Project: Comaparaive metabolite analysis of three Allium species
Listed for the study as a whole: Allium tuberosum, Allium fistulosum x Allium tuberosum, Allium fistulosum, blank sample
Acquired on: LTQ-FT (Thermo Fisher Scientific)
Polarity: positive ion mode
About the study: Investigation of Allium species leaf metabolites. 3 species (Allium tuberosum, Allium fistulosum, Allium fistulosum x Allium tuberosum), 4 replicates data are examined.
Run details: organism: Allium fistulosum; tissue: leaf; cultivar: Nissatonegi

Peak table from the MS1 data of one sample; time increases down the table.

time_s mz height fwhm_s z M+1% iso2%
2761 775.590 1.6e4 44 - - -
2763 488.774 5.9e4 73 - - -
2763 308.001 4.4e4 89 - - -
2764 1132.745 1.0e5 102 - - -
2764 965.556 7.0e4 62 1 36 -
2764 954.594 3.9e4 106 - - -
2764 1278.714 3.4e4 106 - - -
2764 1134.752 3.0e4 88 - - -
2764 466.128 2.7e4 67 - - -
2764 1118.693 2.7e4 82 - - -
2764 957.044 1.4e4 24 - - -
2766 956.566 6.4e4 77 - - -
2766 378.029 4.6e4 22 - - -
2766 335.258 2.7e4 60 - - -
2766 778.233 1.7e4 11 - - -
2766 488.766 1.4e4 18 - - -
2768 959.576 4.4e4 99 1 69 -
2768 964.055 4.2e4 78 - - -
2768 1425.364 1.9e4 13 - - -
2768 1013.312 1.6e4 15 - - -
2768 702.202 1.5e4 22 - - -
2770 1119.733 9.0e4 82 1 37 -
2770 489.276 3.2e4 42 - - -
2770 939.577 2.7e4 35 - - -
2770 843.458 2.5e4 33 - - -
2770 955.600 2.4e4 56 - - -
2770 1315.629 1.4e4 40 - - -
2772 775.555 1.1e5 84 1 49 -
2772 674.442 8.6e4 13 1 29 -
2772 614.498 6.6e4 33 - - -
2772 937.617 6.6e4 86 1 57 21
2772 776.513 4.4e4 55 - - -
2772 775.570 4.0e4 86 1 52 -
2772 614.508 3.2e4 75 - - -
2772 464.125 2.3e4 11 - - -
2772 654.499 1.7e4 22 - - -
2772 488.265 1.6e4 25 - - -
2773 655.515 5.9e4 82 - - -
2773 1007.647 4.5e4 97 - - -
2773 966.057 4.3e4 71 - - -
2773 1132.708 2.1e4 84 - - -
2773 465.121 1.7e4 70 - - -
2773 742.542 1.4e4 25 - - -
2775 488.272 8.5e4 57 - - -
2775 958.072 2.3e4 44 - - -
2775 1099.647 2.3e4 44 - - -
2775 496.263 2.2e4 22 - - -
2775 844.463 1.8e4 11 - - -
2775 957.629 1.7e4 38 - - -
2777 551.427 6.5e4 64 1 51 -
2777 249.206 2.7e4 13 - - -
2777 1012.310 2.1e4 49 - - -
2777 1119.696 2.0e4 35 - - -
2777 757.511 1.5e4 15 - - -
2779 377.042 1.1e5 400 - - -
2779 937.549 6.7e4 80 - - -
2779 775.468 3.3e4 60 - - -
2779 852.810 1.9e4 25 3 161 -
2781 391.109 1.1e5 22 1 19 -
2781 775.508 9.5e4 80 - - -
2781 938.573 7.7e4 82 - - -
2781 758.531 2.8e4 42 - - -
2781 612.211 2.4e4 35 - - -
2781 380.038 2.4e4 29 - - -
2781 315.094 2.4e4 9 - - -
2781 376.049 1.7e4 29 - - -
2781 613.516 1.7e4 95 - - -
2781 1146.762 1.4e4 16 - - -
2781 627.379 1.4e4 16 - - -
2783 957.069 6.8e4 80 2 77 -
2783 378.029 4.8e4 13 - - -
2783 1261.703 4.0e4 67 1 71 -
2783 380.028 3.1e4 58 - - -
2783 968.610 3.1e4 31 - - -
2783 778.554 2.3e4 42 - - -
2783 1102.670 2.0e4 55 - - -
2784 595.474 6.9e4 60 - - -
2784 619.438 3.9e4 11 - - -
2784 595.463 2.6e4 20 - - -
2784 641.574 2.2e4 60 - - -
2784 391.104 1.8e4 53 - - -
2784 519.132 1.7e4 51 - - -
2784 539.139 1.5e4 62 - - -
2784 730.542 1.4e4 16 - - -
2786 757.528 7.1e4 69 - - -
2786 777.529 3.0e4 58 - - -
2786 982.653 2.2e4 25 - - -
2786 594.158 1.8e4 38 - - -
2786 538.142 1.5e4 108 - - -
2786 812.424 1.4e4 18 - - -
2788 315.094 2.2e4 35 - - -
2788 611.159 2.2e4 148 - - -
2788 949.080 2.0e4 36 - - -
2790 1101.666 3.4e4 62 - - -
2792 376.033 1.0e5 60 - - -
2792 538.150 8.6e4 422 - - -
2792 613.442 2.8e4 66 - - -
2792 596.477 2.3e4 49 - - -
2792 1013.312 1.9e4 24 - - -
2793 938.554 3.5e4 66 - - -
2795 389.117 5.7e4 20 - - -
2795 615.481 3.2e4 69 - - -
2795 864.271 1.8e4 71 - - -
2795 777.563 1.7e4 51 - - -
2795 540.147 1.7e4 16 - - -
2795 551.417 1.6e4 44 - - -
2795 969.614 1.4e4 22 - - -
2797 613.504 5.8e4 86 - - -
2797 674.442 5.6e4 13 1 45 -
2797 378.029 4.4e4 11 - - -
2797 970.641 2.9e4 35 - - -
2797 537.159 2.8e4 11 - - -
2797 464.125 2.6e4 38 - - -
2797 938.292 1.6e4 29 - - -
2797 1132.783 1.3e4 16 - - -
2799 488.272 6.8e4 18 1 28 -
2799 957.044 1.7e4 36 - - -
2801 565.406 7.5e4 13 - - -
2801 618.431 5.3e4 11 - - -
2801 463.139 5.1e4 15 - - -
2801 583.407 4.2e4 11 - - -
2801 601.417 2.9e4 15 - - -
2801 1165.677 1.9e4 11 - - -
2801 687.186 1.9e4 18 - - -
2801 465.135 1.8e4 47 - - -
2801 810.940 1.7e4 11 - - -
2801 728.526 1.6e4 13 - - -
2803 378.028 4.4e4 7 - - -
2803 937.639 2.6e4 84 1 80 -
2803 602.419 2.0e4 13 - - -
2803 615.502 1.5e4 71 - - -
2804 463.125 6.8e4 24 - - -
2804 1133.710 1.6e4 96 - - -
2804 654.498 1.4e4 40 - - -
2808 382.030 3.4e4 66 - - -
2808 249.206 2.8e4 58 - - -
2808 850.257 1.9e4 27 - - -
2812 852.809 2.0e4 18 - - -
2812 810.373 1.9e4 11 2 58 -
2812 311.995 1.9e4 76 - - -
2814 488.272 6.3e4 29 - - -
2814 853.479 2.5e4 18 - - -
2814 496.761 2.0e4 25 - - -
2815 310.311 3.0e4 20 - - -
2819 381.036 5.4e4 76 - - -
2819 1279.716 4.3e4 100 - - -
2819 541.282 2.5e4 24 - - -
2819 810.938 1.7e4 22 - - -
2823 236.184 9.7e4 15 - - -
2823 953.563 2.3e4 40 2 68 -
2824 791.250 1.3e4 15 - - -
2826 378.029 4.5e4 26 - - -
2826 309.998 4.0e4 57 - - -
2826 945.574 2.6e4 38 - - -
2826 778.233 1.9e4 37 - - -
2826 266.233 1.7e4 82 - - -
2828 915.607 1.1e5 44 1 67 20
2828 376.032 9.5e4 15 - - -
2828 463.125 7.2e4 28 - - -
2828 635.433 4.7e4 71 - - -
2828 465.121 1.5e4 28 - - -
2830 565.406 8.8e4 11 - - -
2830 568.193 6.9e4 180 1 24 -
2830 480.158 5.9e4 112 1 30 -
2830 537.142 5.2e4 135 - - -
2830 463.137 4.7e4 22 - - -
2830 1071.908 3.0e4 20 3 99 -
2830 946.652 1.7e4 30 - - -
2830 955.599 1.4e4 18 - - -
2832 371.102 2.6e4 30 - - -
2832 954.571 2.1e4 49 - - -
2832 753.570 2.0e4 27 - - -
2832 280.248 1.9e4 19 - - -
2832 315.094 1.5e4 13 - - -
2835 477.280 2.9e4 23 - - -
2835 636.436 2.3e4 34 - - -
2835 632.527 2.1e4 13 - - -
2835 592.493 1.5e4 16 - - -
2837 755.560 2.9e4 44 - - -
2837 946.076 2.4e4 47 - - -
2837 591.509 2.2e4 16 - - -
2837 818.415 1.7e4 17 - - -
2837 631.192 1.6e4 20 - - -
2837 594.158 1.6e4 20 - - -
2837 1280.715 1.4e4 11 - - -
2839 1123.721 1.8e4 17 - - -
2841 753.538 3.1e4 39 1 60 -
2841 1268.222 2.3e4 16 - - -
2842 591.490 3.3e4 41 - - -
2842 783.544 2.0e4 23 - - -
2846 932.634 9.3e4 47 1 59 21
2846 541.282 3.7e4 28 - - -
2848 718.228 1.4e4 30 - - -
2848 1140.696 1.3e4 28 - - -
2849 298.274 4.3e4 7 - - -
2849 810.885 2.3e4 17 - - -
2849 782.499 1.5e4 10 - - -
2851 963.254 1.6e4 12 - - -
2851 555.168 1.3e4 46 - - -
2853 1268.721 1.6e4 11 - - -
